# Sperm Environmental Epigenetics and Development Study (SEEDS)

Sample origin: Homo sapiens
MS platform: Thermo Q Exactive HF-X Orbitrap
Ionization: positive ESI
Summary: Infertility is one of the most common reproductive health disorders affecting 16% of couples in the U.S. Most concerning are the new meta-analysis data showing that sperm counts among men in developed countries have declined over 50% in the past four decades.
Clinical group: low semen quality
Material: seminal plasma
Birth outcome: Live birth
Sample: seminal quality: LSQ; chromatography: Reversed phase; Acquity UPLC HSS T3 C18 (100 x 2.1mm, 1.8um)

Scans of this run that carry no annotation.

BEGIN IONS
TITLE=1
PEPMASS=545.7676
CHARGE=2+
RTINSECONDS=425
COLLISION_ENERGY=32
84.0449 10
86.0963 21
87.0554 14
110.0715 13
120.0814 100
129.1031 11
136.0765 14
217.0839 11
245.0762 20
249.1219 13
267.1347 27
390.1949 10
398.7065 40
399.1135 26
404.1886 10
500.2228 16
536.7600 10
597.2411 11
614.2690 40
796.3996 10
824.4011 35
825.4016 11
END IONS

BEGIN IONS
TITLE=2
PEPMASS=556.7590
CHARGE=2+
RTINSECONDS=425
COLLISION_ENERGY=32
84.0446 75
84.0808 93
86.0963 90
87.0548 15
101.0711 43
102.0551 32
110.0718 100
120.0825 27
129.0667 16
129.1026 81
136.0756 64
155.0815 52
183.0770 27
187.1445 29
201.1240 14
241.0825 24
462.3000 14
544.5864 15
548.2490 19
550.6055 16
641.3035 14
678.8502 15
END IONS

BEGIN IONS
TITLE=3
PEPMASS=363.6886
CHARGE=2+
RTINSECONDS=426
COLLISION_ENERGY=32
180.8804 76
302.7793 100
END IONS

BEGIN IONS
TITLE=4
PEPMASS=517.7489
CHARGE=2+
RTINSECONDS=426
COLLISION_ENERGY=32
84.0446 29
86.0964 24
112.0869 21
115.0505 52
157.0611 54
159.0933 25
185.0569 43
188.0710 82
202.0826 100
205.0973 49
213.0876 20
269.1231 20
408.2061 20
465.2292 20
474.2817 27
500.2311 32
508.7454 60
509.2404 55
603.3260 82
732.3703 50
833.4167 73
834.4233 24
END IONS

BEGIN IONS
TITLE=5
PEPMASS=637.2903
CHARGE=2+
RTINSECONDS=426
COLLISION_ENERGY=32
101.0711 18
102.0552 15
110.0716 49
115.0501 7
129.0662 8
129.1017 10
130.0498 90
147.0766 89
157.0607 6
159.0874 8
159.1175 7
195.0854 6
202.0828 9
218.1132 6
507.2415 6
573.2624 10
626.8062 6
628.7823 14
629.2830 6
637.2919 100
776.3871 6
1115.5439 7
END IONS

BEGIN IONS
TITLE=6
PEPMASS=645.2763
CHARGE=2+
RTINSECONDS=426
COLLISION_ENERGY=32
110.0714 22
129.1023 22
130.0499 14
136.0758 13
147.0764 16
208.1084 13
217.0825 17
245.0765 29
358.1611 13
523.2404 12
563.2385 18
563.7379 12
572.2430 40
572.7440 22
584.7567 14
585.2556 18
593.7643 100
594.2636 67
594.7604 21
636.2722 22
636.7673 27
645.2806 90
END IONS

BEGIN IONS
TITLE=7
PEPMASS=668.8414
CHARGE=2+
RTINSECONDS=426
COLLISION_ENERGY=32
110.0715 28
119.0817 68
129.1023 100
136.0757 64
195.0767 28
201.1241 16
209.0912 18
226.1204 37
230.1137 58
243.1442 26
245.0769 36
261.1600 20
345.1406 20
358.1638 33
375.1978 23
389.1864 15
521.2417 19
538.2621 43
637.3327 26
651.3084 19
750.4156 17
1107.5682 25
END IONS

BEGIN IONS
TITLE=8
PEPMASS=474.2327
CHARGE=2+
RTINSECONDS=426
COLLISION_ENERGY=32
70.0653 32
74.0601 39
84.0445 46
86.0965 35
87.0554 78
88.0394 49
102.0550 32
112.0871 30
129.0660 38
143.0817 53
159.0923 45
171.0763 52
188.0701 100
188.1038 74
205.0974 56
216.0978 64
442.7171 42
465.2276 80
465.7234 81
603.3250 81
732.3687 86
733.3685 26
END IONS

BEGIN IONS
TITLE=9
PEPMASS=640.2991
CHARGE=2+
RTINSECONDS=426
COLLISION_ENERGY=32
101.0712 3
110.0716 18
129.1022 5
130.0510 3
136.0759 8
147.0765 3
237.1251 4
245.0788 3
518.2689 3
518.7640 3
574.5316 3
576.2709 8
576.7724 3
582.7846 8
583.2887 3
617.7892 4
630.2971 11
630.8026 6
631.7821 7
632.2837 3
640.3025 100
1257.6211 3
END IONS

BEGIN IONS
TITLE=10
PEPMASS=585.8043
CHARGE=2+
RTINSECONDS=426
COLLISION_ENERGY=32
84.0445 59
84.0809 39
86.0965 34
102.0551 95
110.0716 34
129.1024 100
130.0499 40
147.0770 43
195.0768 24
213.0873 27
226.1188 44
241.0817 64
243.1450 39
259.0929 61
275.1714 43
324.1207 24
342.1300 39
389.2149 50
471.1638 94
488.2820 77
584.2560 52
587.3519 46
END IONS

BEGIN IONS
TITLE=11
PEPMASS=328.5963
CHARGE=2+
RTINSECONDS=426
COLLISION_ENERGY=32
70.0656 15
84.0448 19
86.0966 90
87.0555 11
88.0397 12
98.9850 16
102.0552 18
130.0657 100
132.0819 16
159.0916 93
170.0608 13
188.0701 39
240.9907 14
279.7798 16
302.7800 14
324.0316 14
328.5998 15
334.6215 13
339.0639 13
352.0230 25
378.1534 22
400.1657 33
END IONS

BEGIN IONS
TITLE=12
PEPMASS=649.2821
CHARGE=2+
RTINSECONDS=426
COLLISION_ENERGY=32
110.0715 80
129.0692 8
129.1023 52
136.0754 19
141.1021 11
156.0771 64
156.1028 8
183.1125 10
201.1235 100
202.1269 13
226.1212 8
229.1179 14
267.1082 9
372.1898 9
460.2846 9
462.2959 41
463.2979 12
642.3647 21
642.6981 19
643.0262 13
857.9983 9
858.5010 10
END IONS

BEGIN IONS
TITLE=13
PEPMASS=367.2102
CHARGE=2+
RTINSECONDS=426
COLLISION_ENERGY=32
70.0652 21
84.0444 27
86.0965 31
102.0550 13
112.0870 20
115.0868 15
130.0654 32
132.0807 8
146.0602 20
159.0918 66
170.0595 8
187.0866 9
188.0706 100
189.0739 11
205.0970 29
334.6795 27
335.1806 10
369.1883 10
397.1829 49
398.1835 8
482.2720 20
510.2673 27
END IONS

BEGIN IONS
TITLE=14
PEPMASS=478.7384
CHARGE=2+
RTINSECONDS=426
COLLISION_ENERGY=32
70.0651 15
72.0809 100
84.0446 18
84.0810 30
110.0712 30
129.1025 19
157.0614 10
201.1241 15
229.1193 18
274.1879 11
280.1282 20
287.1363 11
298.1398 44
304.1613 18
326.1356 28
397.2081 15
403.2298 50
532.2711 59
533.2723 13
571.3015 17
609.6377 11
631.3411 43
END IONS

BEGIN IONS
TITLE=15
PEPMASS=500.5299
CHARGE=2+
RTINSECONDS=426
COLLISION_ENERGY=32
70.0652 18
84.0446 10
84.0809 27
86.0965 59
87.0555 13
88.0395 22
110.0716 70
112.0879 10
129.1024 32
130.0661 12
141.1035 11
143.0725 19
156.0775 17
183.1150 10
201.1236 100
479.1814 16
584.9988 10
585.3234 11
591.0035 20
591.3315 40
591.6640 28
592.0016 28
END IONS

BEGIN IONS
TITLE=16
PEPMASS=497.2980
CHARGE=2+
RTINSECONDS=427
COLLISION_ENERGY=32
70.0652 24
72.0811 59
74.0604 27
84.0446 38
84.0809 45
86.0966 100
88.0402 17
101.0724 16
110.0717 50
119.0813 24
120.0816 64
129.1032 61
136.0763 28
156.0779 21
199.1814 28
201.1247 37
227.1772 21
243.1369 18
350.2280 24
422.0023 15
433.1886 18
592.9972 17
END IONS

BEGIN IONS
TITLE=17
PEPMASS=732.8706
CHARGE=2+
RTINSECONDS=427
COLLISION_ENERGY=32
110.0719 49
112.0866 69
115.0869 65
119.0816 55
129.1020 85
136.0755 47
188.0716 41
195.0763 71
213.0870 55
225.1700 41
230.1131 44
231.0974 56
241.0820 100
245.0777 39
251.1122 46
380.1554 69
398.1683 47
415.1935 84
546.2863 73
603.3245 96
666.3303 38
714.3555 57
END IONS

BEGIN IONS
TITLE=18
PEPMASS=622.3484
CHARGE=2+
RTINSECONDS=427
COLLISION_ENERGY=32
86.0965 100
101.0710 46
102.0546 15
110.0719 49
129.1022 67
132.1014 12
136.0754 17
185.1653 63
201.1249 31
213.1586 30
231.0985 13
261.1547 12
274.0905 12
332.1932 24
431.2630 12
462.2943 16
507.2740 22
802.4244 11
903.4758 22
904.4652 12
1031.5566 19
1032.5249 11
END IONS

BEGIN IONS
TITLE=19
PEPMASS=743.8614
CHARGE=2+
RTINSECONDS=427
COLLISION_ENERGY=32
110.0717 63
112.0879 14
120.0809 23
129.0663 10
129.1023 43
130.0511 13
136.0767 23
147.0769 11
187.1458 9
197.1321 9
216.0999 15
226.1188 12
630.2834 75
631.2874 14
715.3744 52
716.3763 12
738.3295 10
743.8615 100
882.4484 9
894.8763 19
895.3748 19
895.8982 10
END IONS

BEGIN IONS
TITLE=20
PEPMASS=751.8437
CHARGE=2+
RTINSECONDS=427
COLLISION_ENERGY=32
110.0716 100
120.0808 54
126.0913 14
129.1026 78
130.0485 20
136.0768 52
138.0569 12
147.0759 24
185.0929 11
185.1648 23
195.0818 12
212.1040 12
213.1600 11
235.1458 12
241.0826 11
638.2945 13
699.3613 15
729.3578 12
745.3686 15
745.6733 15
747.3527 12
941.4503 13
END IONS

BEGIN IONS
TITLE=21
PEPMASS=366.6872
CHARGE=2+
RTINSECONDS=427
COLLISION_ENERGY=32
70.0652 19
84.0445 25
86.0964 30
102.0550 12
112.0870 20
115.0866 14
130.0654 36
132.0813 9
146.0601 18
159.0918 66
187.0865 10
188.0705 100
189.0742 8
205.0972 32
334.6789 35
335.1816 10
369.1885 10
397.1823 56
398.1868 7
474.2827 7
482.2717 25
510.2667 38
END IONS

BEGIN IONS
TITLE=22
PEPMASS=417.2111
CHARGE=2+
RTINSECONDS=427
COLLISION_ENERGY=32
70.0652 17
74.0601 99
84.0445 49
86.0963 16
102.0550 23
112.0884 12
140.0701 37
159.0948 18
168.0654 22
185.0921 24
188.0707 56
203.1027 100
205.0972 29
231.0977 48
251.1141 14
269.1243 21
286.1498 13
417.2160 20
474.2817 14
603.3257 83
604.3292 21
732.3683 18
END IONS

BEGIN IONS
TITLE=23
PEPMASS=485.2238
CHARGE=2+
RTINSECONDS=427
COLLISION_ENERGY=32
70.0656 3
84.0440 2
86.0965 4
87.0554 2
110.0720 4
112.0871 2
129.1025 2
156.0770 2
159.0938 3
188.0709 3
201.1232 5
205.0975 2
216.0998 2
335.6429 4
392.1840 15
392.6867 5
463.2066 2
476.7126 4
485.2241 100
565.6582 2
761.3802 3
947.4658 4
END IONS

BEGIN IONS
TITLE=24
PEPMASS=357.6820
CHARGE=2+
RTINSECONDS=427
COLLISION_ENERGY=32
70.0652 21
84.0445 16
86.0965 28
112.0870 21
115.0866 14
130.0654 31
132.0808 9
146.0601 21
159.0918 65
170.0598 10
187.0870 10
188.0705 100
189.0742 9
205.0971 26
241.0815 6
334.6789 27
335.1810 9
369.1889 11
397.1829 56
398.1850 7
482.2729 26
510.2677 28
END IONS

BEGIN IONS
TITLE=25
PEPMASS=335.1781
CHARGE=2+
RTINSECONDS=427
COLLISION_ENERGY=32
70.0652 17
84.0446 19
86.0966 29
91.0550 9
110.0713 38
112.0871 16
115.0863 10
119.0500 13
132.0808 21
136.0758 81
156.0770 64
159.0919 100
160.0947 11
297.1845 13
301.1303 13
315.1948 20
317.1655 23
319.1404 26
326.1726 11
397.1828 37
470.2664 16
482.2742 14
END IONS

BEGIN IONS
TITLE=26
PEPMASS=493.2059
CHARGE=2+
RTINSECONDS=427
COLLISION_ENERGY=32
70.0654 11
84.0808 6
86.0965 18
110.0715 7
130.0656 8
159.0915 22
291.5941 13
311.0636 13
312.6089 9
339.0591 10
369.1489 8
369.6447 6
378.1529 24
378.6527 6
400.1688 10
462.1886 8
462.6823 10
471.1925 55
471.6964 21
484.2066 9
484.6971 13
493.2074 100
END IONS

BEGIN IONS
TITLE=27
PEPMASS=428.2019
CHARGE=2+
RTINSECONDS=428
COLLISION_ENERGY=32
70.0653 5
84.0443 4
86.0967 4
102.0549 3
112.0869 3
115.0863 3
188.0710 3
203.1028 8
226.1186 2
231.0975 7
241.0820 2
251.1131 5
269.1264 3
335.1607 6
406.1906 5
428.2019 100
474.2841 2
516.2442 3
603.3275 5
647.3302 4
833.4146 16
834.4161 6
END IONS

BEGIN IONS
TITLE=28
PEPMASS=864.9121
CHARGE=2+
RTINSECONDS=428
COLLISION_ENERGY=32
129.1022 4
187.1444 4
197.1285 3
218.1496 3
308.1611 2
326.1713 7
433.2404 2
503.2316 2
592.2676 2
645.7883 6
646.2907 3
693.2825 3
721.2943 2
820.3868 4
820.8978 3
855.8879 2
856.4164 3
864.9021 100
1193.5212 2
1201.5298 5
1290.5450 15
1291.5511 7
END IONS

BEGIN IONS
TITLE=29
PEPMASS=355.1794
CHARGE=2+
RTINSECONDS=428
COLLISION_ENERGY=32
70.0652 6
82.7344 6
86.0965 37
96.0444 5
110.0714 50
112.1121 37
114.0548 12
141.0663 5
148.1121 8
156.0770 100
166.0859 7
167.1180 5
209.1287 21
227.1392 83
228.1405 7
255.1314 7
269.1589 11
340.1990 5
355.1823 26
370.5853 5
455.2222 28
584.6526 5
END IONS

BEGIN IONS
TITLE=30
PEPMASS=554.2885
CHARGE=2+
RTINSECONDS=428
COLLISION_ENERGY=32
84.0446 11
84.0809 31
86.0965 77
102.0550 11
129.1024 83
136.0759 34
181.0611 20
199.0724 10
199.1807 23
209.0924 11
217.0821 61
226.1166 20
227.1756 12
243.1456 15
245.0769 100
261.1555 14
358.1616 46
471.2425 12
521.2361 12
538.2620 17
637.3315 22
750.4134 13
END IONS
